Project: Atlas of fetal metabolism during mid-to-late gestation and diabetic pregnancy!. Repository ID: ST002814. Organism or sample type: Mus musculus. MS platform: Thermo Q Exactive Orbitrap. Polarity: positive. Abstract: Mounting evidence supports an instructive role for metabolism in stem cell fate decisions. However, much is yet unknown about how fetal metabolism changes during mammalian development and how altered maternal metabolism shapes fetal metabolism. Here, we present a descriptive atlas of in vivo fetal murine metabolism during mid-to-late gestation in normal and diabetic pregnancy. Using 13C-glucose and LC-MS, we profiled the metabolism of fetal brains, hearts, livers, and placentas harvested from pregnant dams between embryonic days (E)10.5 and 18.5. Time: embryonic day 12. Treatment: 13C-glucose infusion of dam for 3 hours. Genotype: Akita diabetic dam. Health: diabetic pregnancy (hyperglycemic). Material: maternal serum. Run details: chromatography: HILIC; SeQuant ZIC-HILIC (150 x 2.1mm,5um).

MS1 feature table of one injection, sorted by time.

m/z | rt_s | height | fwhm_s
196.9372 | 1195 | 1.1e4 | 157
288.8875 | 1195 | 5.9e3 | 90
258.8511 | 1195 | 4.9e3 | 61
598.7816 | 1195 | 4.8e3 | 32
288.1944 | 1195 | 4.4e3 | 36
148.0598 | 1195 | 4.4e3 | 25
202.1063 | 1195 | 4.4e3 | 57
344.8535 | 1199 | 1.2e4 | 143
322.8750 | 1199 | 6.5e3 | 112
137.0804 | 1199 | 5.3e3 | 237
734.6951 | 1199 | 4.7e3 | 32
134.0806 | 1199 | 4.2e3 | 32
612.7578 | 1202 | 1.5e4 | 44
144.9734 | 1202 | 9.9e3 | 47
510.7395 | 1202 | 7.2e3 | 32
226.0967 | 1202 | 6.7e3 | 266
220.8954 | 1202 | 6.6e3 | 158
796.6956 | 1202 | 5.3e3 | 14
377.9952 | 1202 | 5.3e3 | 39
149.0592 | 1202 | 4.8e3 | 61
279.0919 | 1202 | 4.8e3 | 163
614.7556 | 1202 | 4.8e3 | 22
466.8219 | 1202 | 4.2e3 | 18
212.0591 | 1206 | 3.3e4 | 18
406.8380 | 1206 | 1.4e4 | 54
516.8413 | 1206 | 1.2e4 | 61
304.8613 | 1206 | 1.1e4 | 72
300.8930 | 1206 | 9.2e3 | 143
160.8786 | 1206 | 6.7e3 | 61
160.9550 | 1206 | 6.7e3 | 57
466.7756 | 1206 | 6.4e3 | 36
118.1202 | 1206 | 6.2e3 | 150
404.7757 | 1206 | 6.1e3 | 39
488.7578 | 1206 | 5.3e3 | 28
404.8201 | 1206 | 5.1e3 | 39
101.0598 | 1206 | 5.1e3 | 241
143.0697 | 1206 | 4.3e3 | 28
156.9449 | 1210 | 3.9e4 | 172
145.0183 | 1210 | 2.3e4 | 358
590.7761 | 1210 | 2.2e4 | 47
212.1364 | 1210 | 1.1e4 | 72
628.7318 | 1210 | 9.8e3 | 40
346.8360 | 1210 | 9.7e3 | 58
360.8270 | 1210 | 7.4e3 | 39
592.7742 | 1210 | 7.1e3 | 47
324.8288 | 1210 | 6.7e3 | 32
382.8390 | 1210 | 6.5e3 | 64
550.7573 | 1210 | 6.5e3 | 32
674.7582 | 1210 | 5.9e3 | 43
112.0756 | 1210 | 5.4e3 | 198
430.8188 | 1210 | 5.4e3 | 40
162.9048 | 1210 | 4.7e3 | 22
152.0700 | 1210 | 4.0e3 | 32
282.8382 | 1213 | 8.7e4 | 54
344.8382 | 1213 | 4.9e4 | 58
212.0101 | 1213 | 2.6e4 | 50
528.7756 | 1213 | 7.9e3 | 54
712.7131 | 1213 | 6.1e3 | 29
384.7917 | 1213 | 5.3e3 | 29
298.8120 | 1217 | 3.5e4 | 47
444.7937 | 1217 | 1.9e4 | 47
382.7939 | 1217 | 1.7e4 | 47
284.8362 | 1217 | 1.7e4 | 54
320.8353 | 1217 | 1.1e4 | 50
338.8044 | 1217 | 1.0e4 | 47
506.7943 | 1217 | 8.9e3 | 47
212.9109 | 1217 | 8.9e3 | 54
160.9228 | 1217 | 7.0e3 | 57
338.8490 | 1217 | 6.9e3 | 57
460.7674 | 1217 | 6.8e3 | 40
160.8471 | 1217 | 6.7e3 | 21
140.9170 | 1217 | 5.3e3 | 47
608.7480 | 1217 | 5.0e3 | 18
420.7948 | 1217 | 4.7e3 | 25
544.7490 | 1217 | 4.4e3 | 22
260.8564 | 1220 | 4.2e4 | 54
322.8564 | 1220 | 2.7e4 | 50
360.8120 | 1220 | 2.4e4 | 43
606.7502 | 1220 | 1.2e4 | 47
300.8100 | 1220 | 9.3e3 | 47
422.8120 | 1220 | 8.7e3 | 36
282.8797 | 1220 | 7.4e3 | 57
344.8821 | 1220 | 6.6e3 | 86
362.8097 | 1220 | 6.3e3 | 32
324.8540 | 1220 | 6.0e3 | 43
240.8854 | 1220 | 5.8e3 | 61
218.8589 | 1220 | 4.7e3 | 50
177.0852 | 1220 | 4.2e3 | 28
398.7677 | 1220 | 4.0e3 | 15
216.8668 | 1224 | 9.6e4 | 54
178.8727 | 1224 | 4.6e4 | 47
238.8902 | 1224 | 2.5e4 | 57
262.8545 | 1224 | 9.7e3 | 57
254.8641 | 1224 | 8.1e3 | 43
356.0134 | 1224 | 7.0e3 | 93
144.9084 | 1224 | 5.2e3 | 32
198.8978 | 1224 | 4.7e3 | 22
176.8747 | 1228 | 2.2e5 | 50
94.9298 | 1228 | 9.6e4 | 68
218.8649 | 1228 | 2.1e4 | 54
172.9187 | 1228 | 2.0e4 | 57
276.8302 | 1228 | 1.7e4 | 40
96.9279 | 1228 | 1.5e4 | 61
196.8771 | 1228 | 1.5e4 | 64
316.8669 | 1228 | 1.3e4 | 61
338.8304 | 1228 | 1.0e4 | 36
232.8408 | 1228 | 9.5e3 | 40
161.9041 | 1228 | 7.5e3 | 65
398.8140 | 1228 | 7.2e3 | 53
294.8846 | 1228 | 6.7e3 | 35
312.0239 | 1228 | 6.4e3 | 104
376.7858 | 1228 | 6.0e3 | 22
354.8228 | 1228 | 5.5e3 | 29
446.7923 | 1228 | 5.3e3 | 29
360.8560 | 1228 | 4.7e3 | 40
216.9086 | 1231 | 7.3e3 | 43
332.8407 | 1231 | 6.3e3 | 43
238.8742 | 1231 | 6.2e3 | 29
492.7663 | 1231 | 5.8e3 | 50
171.1722 | 1231 | 5.2e3 | 43
212.8511 | 1235 | 6.3e3 | 32
338.8758 | 1235 | 5.9e3 | 43
351.1296 | 1235 | 5.1e3 | 50
238.9190 | 1235 | 4.6e3 | 49
414.7887 | 1235 | 4.5e3 | 29
117.1385 | 1235 | 4.0e3 | 99
394.8439 | 1238 | 2.1e4 | 57
157.9789 | 1238 | 9.6e3 | 85
250.8958 | 1238 | 9.2e3 | 39
410.8171 | 1238 | 8.6e3 | 39
212.0696 | 1238 | 7.6e3 | 61
196.1171 | 1238 | 3.5e3 | 46
211.9562 | 1242 | 2.2e4 | 71
234.9218 | 1242 | 1.9e4 | 72
174.8953 | 1242 | 1.1e4 | 53
278.9109 | 1242 | 1.1e4 | 82
371.9875 | 1242 | 6.9e3 | 50
182.9482 | 1242 | 6.2e3 | 72
216.9236 | 1242 | 5.3e3 | 50
272.0316 | 1245 | 2.4e4 | 107
235.9557 | 1245 | 1.5e4 | 67
212.9399 | 1245 | 1.3e4 | 67
372.8615 | 1245 | 1.2e4 | 46
406.8494 | 1245 | 1.1e4 | 46
328.8725 | 1245 | 1.1e4 | 39
322.9006 | 1245 | 8.2e3 | 93
472.8205 | 1245 | 6.5e3 | 36
294.9005 | 1245 | 5.4e3 | 42
298.8975 | 1245 | 4.2e3 | 32
176.1273 | 1245 | 4.2e3 | 95
300.2001 | 1245 | 3.8e3 | 39
142.0260 | 1249 | 2.7e4 | 100
312.8985 | 1249 | 2.0e4 | 71
454.8104 | 1249 | 1.6e4 | 57
158.9214 | 1249 | 1.6e4 | 89
218.0415 | 1249 | 1.2e4 | 175
450.8383 | 1249 | 8.8e3 | 42
316.8954 | 1249 | 7.6e3 | 60
188.0236 | 1249 | 5.0e3 | 141
202.1063 | 1249 | 4.7e3 | 140
460.8177 | 1249 | 4.2e3 | 36
212.1270 | 1252 | 3.8e4 | 28
378.8712 | 1252 | 1.6e4 | 172
313.9322 | 1252 | 8.5e3 | 81
416.8531 | 1252 | 6.7e3 | 53
470.7856 | 1252 | 5.4e3 | 32
194.9420 | 1252 | 4.4e3 | 28
216.1225 | 1252 | 3.9e3 | 39
289.9326 | 1256 | 3.6e4 | 64
356.8879 | 1256 | 2.1e4 | 71
180.9032 | 1256 | 1.6e4 | 161
188.1749 | 1256 | 1.3e4 | 109
89.0712 | 1256 | 4.8e3 | 176
538.7945 | 1256 | 4.2e3 | 46
354.8664 | 1256 | 3.9e3 | 32
189.1221 | 1256 | 3.6e3 | 21
212.1767 | 1260 | 3.5e4 | 50
163.0288 | 1260 | 2.3e4 | 301
367.9095 | 1260 | 2.0e4 | 70
290.9166 | 1260 | 1.7e4 | 60
394.8723 | 1260 | 8.6e3 | 67
391.9093 | 1260 | 7.8e3 | 64
376.8365 | 1260 | 4.5e3 | 24
91.0540 | 1260 | 4.4e3 | 53
211.0665 | 1260 | 4.2e3 | 53
434.8650 | 1263 | 2.2e4 | 78
438.8372 | 1263 | 1.8e4 | 153
95.0605 | 1263 | 4.6e3 | 81
187.1323 | 1263 | 4.4e3 | 117
125.0958 | 1263 | 4.2e3 | 46
185.0915 | 1263 | 4.2e3 | 49
219.0258 | 1263 | 4.1e3 | 36
390.8753 | 1267 | 2.3e4 | 67
119.0853 | 1267 | 4.5e3 | 32
468.8524 | 1270 | 8.9e3 | 63
554.8109 | 1270 | 7.5e3 | 108
552.8334 | 1270 | 6.8e3 | 95
368.8933 | 1270 | 4.8e3 | 28
150.1200 | 1270 | 4.1e3 | 46
88.0580 | 1270 | 4.0e3 | 46
120.0234 | 1274 | 1.8e4 | 296
162.0700 | 1274 | 1.6e4 | 324
212.1792 | 1277 | 1.7e4 | 50
192.1666 | 1277 | 4.4e3 | 21
210.0711 | 1281 | 6.3e3 | 67
284.9191 | 1281 | 4.0e3 | 49
212.0526 | 1284 | 1.1e4 | 146
422.8620 | 1288 | 1.5e4 | 146
212.0741 | 1291 | 1.1e4 | 49
198.0002 | 1295 | 4.9e4 | 126
212.0608 | 1295 | 4.2e4 | 85
218.9477 | 1295 | 2.4e4 | 122
257.9662 | 1295 | 1.2e4 | 104
212.1175 | 1295 | 1.1e4 | 63
200.9500 | 1295 | 5.6e3 | 87
522.8207 | 1295 | 4.9e3 | 60
186.1230 | 1295 | 4.6e3 | 109
244.9318 | 1295 | 4.1e3 | 28
189.1224 | 1295 | 4.0e3 | 46
297.9243 | 1295 | 4.0e3 | 28
212.1252 | 1298 | 3.9e4 | 17
212.1026 | 1298 | 1.8e4 | 95
212.0805 | 1298 | 1.6e4 | 280
282.9238 | 1298 | 1.1e4 | 98
306.9269 | 1298 | 8.8e3 | 101
148.0599 | 1298 | 6.4e3 | 140
118.1200 | 1298 | 6.3e3 | 53
210.0604 | 1298 | 6.0e3 | 116
133.0967 | 1298 | 5.5e3 | 94
164.0240 | 1298 | 5.3e3 | 148
178.9555 | 1298 | 4.4e3 | 77
198.1116 | 1298 | 4.4e3 | 95
142.9476 | 1302 | 3.0e4 | 131
200.9313 | 1302 | 1.2e4 | 94
212.1149 | 1302 | 1.1e4 | 128
406.8855 | 1302 | 9.6e3 | 104
171.0881 | 1302 | 6.1e3 | 99
462.8547 | 1302 | 4.3e3 | 32
180.0021 | 1305 | 1.1e4 | 108
313.9533 | 1305 | 9.1e3 | 98
144.0424 | 1305 | 7.5e3 | 284
191.1097 | 1305 | 6.1e3 | 234
258.1556 | 1305 | 5.3e3 | 35
656.8058 | 1305 | 5.0e3 | 56
108.0443 | 1305 | 3.9e3 | 49
212.1292 | 1309 | 4.2e4 | 18
216.0470 | 1309 | 1.9e4 | 119
222.9453 | 1309 | 1.1e4 | 112
453.8800 | 1309 | 4.3e3 | 14
200.1637 | 1309 | 4.0e3 | 25
99.0554 | 1309 | 3.9e3 | 67
212.0509 | 1312 | 1.1e4 | 52
118.0054 | 1312 | 7.5e3 | 126
205.1175 | 1312 | 5.5e3 | 162
88.0580 | 1312 | 4.6e3 | 28
168.0956 | 1312 | 4.5e3 | 126
152.0700 | 1312 | 4.4e3 | 102
137.0244 | 1312 | 4.1e3 | 42
376.8996 | 1312 | 3.7e3 | 24
142.9381 | 1312 | 3.6e3 | 28
119.0394 | 1316 | 1.4e5 | 272
212.0585 | 1316 | 3.9e4 | 14
142.0051 | 1316 | 2.9e4 | 122
198.0964 | 1316 | 1.2e4 | 358
138.0700 | 1316 | 7.9e3 | 180
308.9982 | 1316 | 7.6e3 | 94
454.8667 | 1316 | 6.5e3 | 80
198.0158 | 1316 | 5.6e3 | 98
394.9663 | 1316 | 5.1e3 | 73
415.9118 | 1316 | 5.0e3 | 70
299.9553 | 1316 | 4.9e3 | 66
308.0895 | 1316 | 4.7e3 | 77
332.0519 | 1316 | 4.7e3 | 35
221.9787 | 1316 | 4.6e3 | 49
177.0853 | 1316 | 4.5e3 | 74
197.0162 | 1319 | 1.2e5 | 122
250.9930 | 1319 | 7.6e4 | 111
212.1751 | 1319 | 5.2e4 | 46
219.9819 | 1319 | 4.4e4 | 128
76.0397 | 1319 | 2.4e4 | 191
235.1163 | 1319 | 5.5e3 | 116
199.9969 | 1319 | 5.3e3 | 94
359.9167 | 1319 | 5.1e3 | 52
138.0544 | 1319 | 5.0e3 | 144
111.0804 | 1319 | 4.6e3 | 151
161.0495 | 1319 | 4.2e3 | 62
154.0856 | 1319 | 3.9e3 | 42
232.1170 | 1319 | 3.8e3 | 28
136.0422 | 1319 | 3.6e3 | 17
328.9087 | 1319 | 3.6e3 | 38
174.0003 | 1323 | 4.6e4 | 118
95.0397 | 1323 | 1.5e4 | 155
101.0710 | 1323 | 3.7e3 | 24
215.0153 | 1327 | 1.3e4 | 148
198.9424 | 1327 | 5.1e3 | 83
498.8445 | 1327 | 4.2e3 | 28
277.9562 | 1330 | 2.3e4 | 125
174.0127 | 1330 | 1.1e4 | 101
316.9897 | 1330 | 7.6e3 | 101
141.0653 | 1330 | 4.0e3 | 87
273.9588 | 1333 | 1.1e5 | 115
274.9928 | 1333 | 5.0e4 | 125
251.9770 | 1333 | 4.0e4 | 128
378.8988 | 1333 | 3.7e4 | 127
233.9667 | 1333 | 3.4e4 | 122
178.9680 | 1333 | 2.1e4 | 105
135.0663 | 1333 | 1.5e4 | 334
294.0237 | 1333 | 1.5e4 | 115
256.9823 | 1333 | 1.3e4 | 138
262.9369 | 1333 | 9.1e3 | 126
251.9922 | 1333 | 7.8e3 | 101
334.9594 | 1333 | 6.9e3 | 94
445.0533 | 1333 | 6.5e3 | 87
338.8931 | 1333 | 6.2e3 | 84
331.9426 | 1333 | 6.2e3 | 87
215.1015 | 1333 | 6.0e3 | 158
252.9897 | 1333 | 5.9e3 | 87
239.0130 | 1333 | 5.8e3 | 98
336.9509 | 1333 | 5.7e3 | 70
254.0624 | 1333 | 5.3e3 | 70
134.0806 | 1333 | 5.3e3 | 112
222.9131 | 1333 | 5.0e3 | 69
253.9660 | 1333 | 4.9e3 | 84
199.0133 | 1333 | 4.9e3 | 77
250.9322 | 1333 | 4.9e3 | 102
118.0521 | 1333 | 4.7e3 | 45
354.0339 | 1333 | 4.7e3 | 80
118.1000 | 1333 | 4.7e3 | 73
252.9769 | 1333 | 4.2e3 | 70
213.9949 | 1333 | 4.0e3 | 34
351.9357 | 1337 | 7.6e4 | 118
346.9803 | 1337 | 6.5e4 | 118
195.9822 | 1337 | 5.2e4 | 118
173.0163 | 1337 | 4.7e4 | 118
297.9587 | 1337 | 4.7e4 | 141
274.9427 | 1337 | 3.1e4 | 121
373.9434 | 1337 | 2.5e4 | 134
195.9765 | 1337 | 2.3e4 | 132
300.9215 | 1337 | 2.3e4 | 108
196.9662 | 1337 | 1.9e4 | 111
199.9794 | 1337 | 1.6e4 | 108
139.0289 | 1337 | 1.2e4 | 255
162.0447 | 1337 | 1.1e4 | 280
275.9420 | 1337 | 1.0e4 | 137
275.9556 | 1337 | 7.9e3 | 98
191.0267 | 1337 | 7.5e3 | 105
235.9766 | 1337 | 7.3e3 | 98
355.9446 | 1337 | 6.7e3 | 94
295.9658 | 1337 | 5.7e3 | 52
511.8996 | 1337 | 5.6e3 | 73
690.7930 | 1337 | 5.4e3 | 62
516.8551 | 1337 | 5.4e3 | 73
224.0745 | 1337 | 4.8e3 | 48
463.1446 | 1337 | 4.6e3 | 148
284.2933 | 1337 | 4.2e3 | 91
236.9974 | 1337 | 4.0e3 | 21
374.9016 | 1340 | 4.9e4 | 118
269.0034 | 1340 | 3.4e4 | 100
121.0186 | 1340 | 2.8e4 | 244
538.8369 | 1340 | 1.3e4 | 100
352.9697 | 1340 | 1.1e4 | 127
384.9037 | 1340 | 1.0e4 | 111
360.9005 | 1340 | 8.7e3 | 91
102.0130 | 1340 | 8.3e3 | 302
458.8835 | 1340 | 8.3e3 | 97
260.9420 | 1340 | 8.1e3 | 98
277.9680 | 1340 | 8.0e3 | 91
278.9266 | 1340 | 7.6e3 | 94
223.9790 | 1340 | 7.0e3 | 108
371.0992 | 1340 | 6.6e3 | 215
347.9644 | 1340 | 6.2e3 | 77
191.1270 | 1340 | 5.9e3 | 242
145.0489 | 1340 | 5.4e3 | 155
298.9580 | 1340 | 5.0e3 | 73
390.0110 | 1340 | 5.0e3 | 76
96.0237 | 1340 | 4.8e3 | 77
116.1069 | 1340 | 4.6e3 | 155
141.1269 | 1340 | 4.2e3 | 35
175.9893 | 1340 | 4.2e3 | 38
340.9141 | 1344 | 2.7e4 | 118
156.0021 | 1344 | 1.8e4 | 105
362.8960 | 1344 | 1.3e4 | 104
274.9582 | 1344 | 1.3e4 | 111
149.0592 | 1344 | 4.7e3 | 130
296.9246 | 1347 | 3.8e4 | 108
155.9896 | 1347 | 1.1e4 | 111
471.8812 | 1347 | 8.9e3 | 87
437.8937 | 1347 | 8.0e3 | 98
466.9258 | 1347 | 5.6e3 | 69
160.0598 | 1347 | 5.0e3 | 59
271.0891 | 1347 | 4.7e3 | 87
185.0915 | 1347 | 4.7e3 | 63
572.8237 | 1350 | 7.6e3 | 80
178.9922 | 1350 | 5.0e3 | 70
147.1010 | 1350 | 4.9e3 | 140
102.0551 | 1354 | 2.6e4 | 741
143.0697 | 1354 | 4.7e3 | 122
418.8912 | 1357 | 4.6e4 | 118
536.8605 | 1357 | 1.3e4 | 104
220.1767 | 1357 | 5.7e3 | 308
